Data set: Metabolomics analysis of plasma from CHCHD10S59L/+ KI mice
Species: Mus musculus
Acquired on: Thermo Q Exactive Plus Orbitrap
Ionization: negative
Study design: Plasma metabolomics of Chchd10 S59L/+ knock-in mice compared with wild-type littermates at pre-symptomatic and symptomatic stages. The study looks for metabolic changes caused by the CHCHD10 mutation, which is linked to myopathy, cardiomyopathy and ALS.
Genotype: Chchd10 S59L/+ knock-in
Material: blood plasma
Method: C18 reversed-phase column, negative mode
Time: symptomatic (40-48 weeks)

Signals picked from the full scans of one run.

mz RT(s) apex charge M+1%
213.889 72 1.2e6 - -
347.004 73 1.8e6 - -
152.001 73 3.5e6 1 7
231.968 73 1.7e6 - -
343.004 73 1.3e6 - -
134.894 74 2.2e7 - -
688.998 74 5.1e6 1 29
135.894 74 2.0e6 - -
136.891 74 6.8e6 - -
89.023 75 3.0e8 1 3
243.968 75 6.9e6 - -
116.920 75 1.4e6 - -
99.925 75 3.0e6 - -
444.094 75 2.2e6 1 16
188.949 75 1.8e6 - -
110.975 75 1.7e6 - -
343.995 76 1.6e8 1 12
342.000 76 1.0e7 - -
578.081 76 1.8e6 - -
639.095 77 2.0e6 - -
392.011 78 4.7e6 1 20
637.090 78 4.7e6 - -
389.015 78 1.5e6 - -
187.041 78 1.5e6 - -
634.091 78 1.3e6 - -
75.007 78 1.3e6 - -
638.092 78 1.3e6 - -
636.086 79 1.9e7 - -
583.175 79 1.2e7 - -
403.067 79 1.7e6 - -
116.920 79 1.9e6 - -
291.084 79 5.6e8 1 11
115.920 79 1.4e7 - -
167.020 79 4.0e6 1 6
584.178 79 2.7e6 1 31
144.923 79 1.7e6 - -
132.922 79 1.5e6 - -
459.113 80 2.5e6 - -
273.073 80 1.7e6 1 16
391.009 80 2.6e7 - -
605.157 80 2.5e6 - -
340.001 81 1.4e6 - -
247.094 81 1.6e6 1 15
389.051 82 2.1e6 - -
112.984 85 2.4e6 - -
87.007 85 3.4e6 - -
191.019 86 7.2e7 1 7
638.148 86 3.1e6 1 22
111.008 86 6.9e6 - -
346.056 88 6.1e6 - -
180.066 88 5.4e6 1 11
157.900 91 1.5e6 - -
352.997 91 8.8e6 1 10
356.993 91 3.4e6 1 11
166.017 92 2.4e6 - -
170.832 92 2.1e6 - -
168.835 93 1.3e6 - -
285.990 94 2.7e6 - -
353.011 94 2.1e6 1 13
145.013 96 2.0e6 1 6
115.003 97 1.1e6 1 6
288.877 97 1.7e6 1 6
128.034 98 2.2e7 1 6
151.025 98 2.2e6 1 7
117.018 100 1.7e7 1 5
369.006 100 8.4e6 1 14
73.028 100 1.3e6 - -
277.861 101 1.1e6 1 4
197.808 102 7.0e6 1 2
195.811 102 5.2e6 - -
205.839 107 1.7e6 - -
207.836 107 1.6e6 - -
112.984 107 2.7e7 1 2
68.994 107 9.1e6 - -
235.926 108 4.6e6 - -
279.039 112 1.3e6 - -
243.062 112 7.4e6 1 11
207.931 112 3.3e6 - -
289.068 112 1.5e6 1 11
237.934 115 1.3e6 - -
103.039 116 1.7e7 1 0
247.963 116 4.4e6 - -
259.999 116 1.7e6 - -
227.905 116 4.4e6 - -
229.902 116 2.6e6 1 4
227.905 124 1.6e6 1 4
103.039 124 5.6e6 - -
247.963 124 1.8e6 1 7
347.040 134 1.5e6 - -
103.039 140 8.7e6 1 4
292.141 152 1.3e6 1 16
96.959 155 3.4e7 - -
98.955 155 1.7e6 - -
241.883 160 2.2e6 - -
164.071 203 7.9e6 1 10
144.066 269 6.5e6 1 7
326.125 301 1.9e6 1 17
241.083 309 1.4e6 1 11
287.089 309 1.1e6 - -
203.082 317 2.2e7 1 12
271.071 317 2.6e6 1 12
348.006 317 1.3e6 1 14
194.045 320 4.9e6 1 9
117.055 326 5.1e6 1 5
218.103 340 4.1e6 1 10
202.108 346 1.2e6 1 11
144.066 349 2.4e6 1 7
365.136 349 1.5e6 1 17
115.039 355 2.4e6 1 6
137.023 358 3.3e6 1 7
287.017 360 3.6e6 1 10
181.050 362 7.0e6 1 9
208.061 372 1.6e6 1 11
156.066 378 1.3e6 - -
145.050 379 6.3e6 - -
158.081 395 3.8e6 1 8
138.055 406 5.9e6 1 7
121.028 414 9.5e6 1 7
158.081 421 4.2e6 1 8
188.986 423 1.4e7 - -
178.050 427 4.5e7 1 10
246.038 427 3.7e6 1 12
134.060 427 2.8e6 1 7
200.092 428 2.2e6 - -
172.097 438 1.8e7 1 9
240.085 438 1.3e6 1 10
230.997 449 1.6e6 1 10
172.040 458 3.7e6 1 11
159.065 460 3.7e6 - -
327.073 466 1.8e6 1 17
192.066 466 3.5e6 1 10
158.081 474 2.7e6 1 7
336.073 474 1.5e6 1 17
172.991 475 3.0e7 1 7
174.986 477 1.3e6 - -
131.070 480 2.7e6 1 6
343.995 481 3.0e6 1 11
132.867 481 1.9e6 - -
160.841 481 1.2e6 - -
134.864 481 1.2e6 - -
287.162 483 1.5e6 1 15
276.157 485 2.0e6 - -
290.173 485 9.0e6 1 13
280.144 485 1.5e6 1 13
158.081 487 5.0e6 1 8
212.002 490 2.4e7 1 8
279.990 491 1.2e6 - -
216.124 493 1.1e6 1 12
293.118 497 3.8e6 1 12
241.119 502 4.1e6 1 13
172.097 502 1.2e6 1 9
343.995 505 1.8e6 1 10
138.019 507 1.5e6 1 7
215.002 511 1.3e6 1 9
192.066 512 5.6e6 1 10
208.061 512 1.2e6 1 11
172.097 513 5.8e6 1 9
116.920 513 1.5e6 - -
174.955 514 5.5e6 - -
221.947 514 2.1e6 - -
115.920 518 1.4e7 - -
186.113 518 9.5e8 1 10
125.096 518 1.1e7 1 8
222.090 518 4.6e6 1 10
231.077 518 3.4e6 1 15
204.066 518 3.3e6 1 15
244.072 518 3.3e6 - -
208.095 518 2.5e6 1 12
134.894 518 1.7e6 - -
286.039 518 1.8e7 1 10
395.217 518 1.7e7 1 20
373.235 518 1.1e7 1 21
463.205 518 2.8e6 1 22
187.110 518 2.7e6 - -
457.188 518 2.0e6 1 26
456.158 518 2.0e6 1 31
142.123 518 1.7e6 - -
305.013 518 1.4e6 - -
254.101 519 3.3e7 1 11
316.072 520 1.7e6 1 15
322.089 520 2.3e6 - -
377.042 520 1.1e6 - -
214.108 521 2.4e6 - -
144.045 522 8.4e6 - -
221.947 524 2.3e6 - -
248.151 525 1.3e6 1 16
230.140 525 1.2e6 1 12
207.931 525 1.2e6 - -
216.124 525 1.9e6 1 10
234.135 525 1.7e6 1 12
235.926 525 2.3e6 - -
144.923 525 1.3e6 - -
99.925 525 1.3e6 - -
172.097 525 4.6e6 1 8
426.191 528 1.7e6 1 18
145.050 528 1.2e6 - -
245.013 528 3.6e6 1 10
247.119 529 1.8e6 1 9
164.035 529 1.3e6 1 11
129.055 529 1.2e7 1 7
197.043 529 1.4e6 1 9
245.093 529 2.9e6 1 14
226.108 530 1.9e6 1 13
184.097 530 1.4e6 1 8
206.082 531 3.0e6 1 12
201.113 531 1.1e6 1 11
488.227 532 1.2e6 1 25
263.052 534 2.0e6 1 12
369.154 534 1.3e6 1 20
195.063 534 1.5e7 1 8
111.080 534 3.5e6 1 8
173.081 535 9.6e7 1 9
257.035 535 1.5e6 - -
172.097 535 8.6e6 1 9
242.140 535 1.2e6 1 14
206.082 537 7.4e6 1 11
258.135 540 2.4e6 1 14
202.108 540 1.3e6 1 11
226.108 541 2.1e6 1 13
239.997 541 1.3e6 1 11
157.086 541 2.4e6 1 9
210.113 543 2.4e6 1 13
129.055 546 1.1e7 1 6
187.007 546 2.2e6 1 8
197.043 546 1.5e6 1 8
171.066 547 1.9e6 1 10
204.066 551 6.3e6 1 11
236.093 552 1.4e6 1 13
254.140 553 1.2e6 1 15
241.108 561 5.0e6 1 14
417.120 562 1.3e6 1 22
240.124 562 3.2e6 1 14
246.992 563 5.7e6 1 8
217.108 564 1.5e6 - -
189.113 566 2.0e6 1 10
200.129 567 1.3e7 1 11
268.117 567 1.3e6 1 12
401.230 567 1.9e6 1 20
254.140 567 1.9e6 1 13
210.150 567 1.2e6 1 12
99.925 568 1.4e6 - -
297.099 568 7.5e6 1 15
137.023 570 3.0e6 1 8
261.135 570 2.8e6 1 12
238.072 573 1.3e6 - -
385.235 574 1.1e7 1 20
189.113 574 2.3e6 1 10
243.124 574 1.9e6 1 15
571.234 574 1.8e6 1 26
230.997 575 1.5e8 1 9
151.039 575 9.3e6 - -
298.985 575 3.5e6 1 10
99.924 576 1.1e6 - -
242.944 578 1.2e6 - -
373.235 578 1.2e6 1 17
99.925 580 1.1e6 - -
228.124 580 1.4e6 - -
231.124 581 1.5e6 - -
371.219 581 5.7e6 1 20
187.097 582 2.7e8 1 10
224.129 582 1.5e7 1 12
209.079 582 3.7e7 1 10
125.096 582 9.2e6 1 9
397.185 582 6.8e6 1 21
419.167 582 4.6e6 1 21
441.149 582 1.5e6 1 22
413.150 582 1.4e6 1 30
271.050 583 2.5e6 1 13
457.165 583 1.2e6 - -
277.067 583 4.5e6 1 13
261.008 583 4.2e6 1 9
339.038 583 1.1e6 1 12
187.007 586 1.2e7 - -
186.113 588 1.7e6 - -
145.086 588 1.7e6 1 10
171.102 589 9.8e6 1 10
153.018 589 6.8e6 - -
383.219 590 7.2e6 1 21
469.165 590 2.0e6 1 27
212.129 590 1.9e6 1 13
222.080 591 1.3e6 1 10
243.124 592 3.8e6 1 14
341.209 592 1.8e6 1 18
268.156 592 1.7e6 1 15
185.027 594 2.1e6 - -
241.128 594 1.9e6 1 7
387.251 594 1.5e6 1 20
337.214 595 3.2e6 1 21
240.124 595 1.5e7 - -
308.112 595 1.7e6 1 15
228.160 597 2.2e6 1 13
385.235 597 2.3e6 1 20
212.129 598 2.1e6 1 13
186.113 598 1.1e6 1 11
272.151 598 2.1e6 1 16
395.256 600 1.3e6 1 21
214.145 604 3.1e7 1 12
282.133 604 3.2e6 1 13
159.102 605 2.3e6 1 10
355.224 607 7.1e6 1 20
360.240 610 1.5e6 1 19
269.140 613 3.0e6 1 14
171.102 614 1.2e6 1 12
273.135 617 1.3e6 1 16
226.145 617 4.8e7 1 13
355.224 617 2.0e7 1 20
294.133 617 6.9e6 1 15
201.113 617 4.2e7 1 10
182.155 617 1.6e7 1 9
223.095 617 8.3e6 1 11
345.196 617 2.1e6 1 18
291.083 617 1.5e6 1 15
441.170 617 1.4e6 1 31
362.120 617 1.3e6 1 17
231.124 619 1.2e6 1 14
371.256 620 1.5e6 1 20
173.118 620 1.6e6 1 12
269.140 621 2.8e6 1 14
333.008 622 2.6e6 - -
113.925 622 1.2e6 - -
362.104 622 1.2e6 1 18
225.124 623 1.2e8 1 12
293.113 623 2.5e7 1 12
541.226 623 1.6e7 1 25
721.353 623 6.6e6 1 39
429.087 623 3.2e6 1 15
473.239 623 1.9e6 1 30
423.071 623 1.5e6 1 16
361.100 623 8.6e6 - -
256.156 623 1.4e6 - -
428.112 624 3.2e6 1 22
185.118 624 1.2e6 1 12
187.134 627 3.2e6 1 11
200.129 627 2.4e6 1 10
399.251 629 3.0e6 1 22
339.229 630 7.0e6 1 20
228.160 633 9.7e6 1 13
421.187 633 1.4e7 1 26
113.925 635 1.5e6 - -
217.017 635 1.2e6 - -
99.925 635 2.2e6 - -
386.230 635 1.8e6 - -
131.943 635 1.4e6 - -
369.240 636 2.6e8 1 21
359.211 636 1.6e7 1 18
323.234 636 1.1e7 1 20
456.189 636 1.4e6 - -
614.332 636 3.3e6 1 31
437.227 636 2.2e6 1 24
283.156 636 1.7e6 1 21
130.943 636 1.2e7 1 1
455.186 636 5.1e6 - -
144.923 636 1.6e6 - -
339.229 638 1.9e6 1 20
200.129 639 1.3e6 1 14
287.151 641 2.8e6 1 15
169.086 643 6.0e6 1 10
125.096 643 1.5e6 1 9
237.075 643 1.3e6 1 12
374.255 643 4.1e6 - -
372.240 643 1.5e6 1 22
168.989 643 1.8e7 1 3
212.979 643 7.8e6 1 5
143.070 643 2.4e6 - -
157.086 643 1.3e6 - -
173.118 644 1.3e6 1 10
283.156 645 1.2e6 1 16
215.129 646 5.0e7 1 12
237.111 646 1.0e7 1 11
305.099 646 2.2e6 1 14
321.044 649 8.7e6 - -
371.256 649 1.1e6 1 24
322.048 651 1.4e6 - -
199.134 652 1.7e6 1 11
383.256 655 3.6e6 1 24
227.129 656 3.1e6 1 12
297.171 656 1.6e6 1 17
121.064 656 1.6e6 1 15
391.213 656 1.2e6 1 30
199.145 657 4.9e6 1 10
311.123 657 1.2e6 1 13
156.139 657 1.9e6 1 11
242.176 657 7.4e7 1 14
310.164 657 7.7e6 1 16
378.152 657 1.6e6 1 19
121.064 658 1.9e6 1 12
201.022 659 1.3e8 1 9
269.011 659 5.3e6 - -
121.064 659 2.1e6 - -
336.998 660 1.4e6 - -
265.148 661 5.3e6 - -
211.134 661 1.3e6 1 13
301.166 662 2.7e6 1 17
229.144 663 1.7e6 1 15
324.219 663 2.4e6 1 21
223.134 666 2.9e6 1 13
409.271 668 1.1e6 1 24
229.144 669 1.5e7 1 13
251.127 669 3.0e6 1 14
327.218 670 1.4e6 1 20
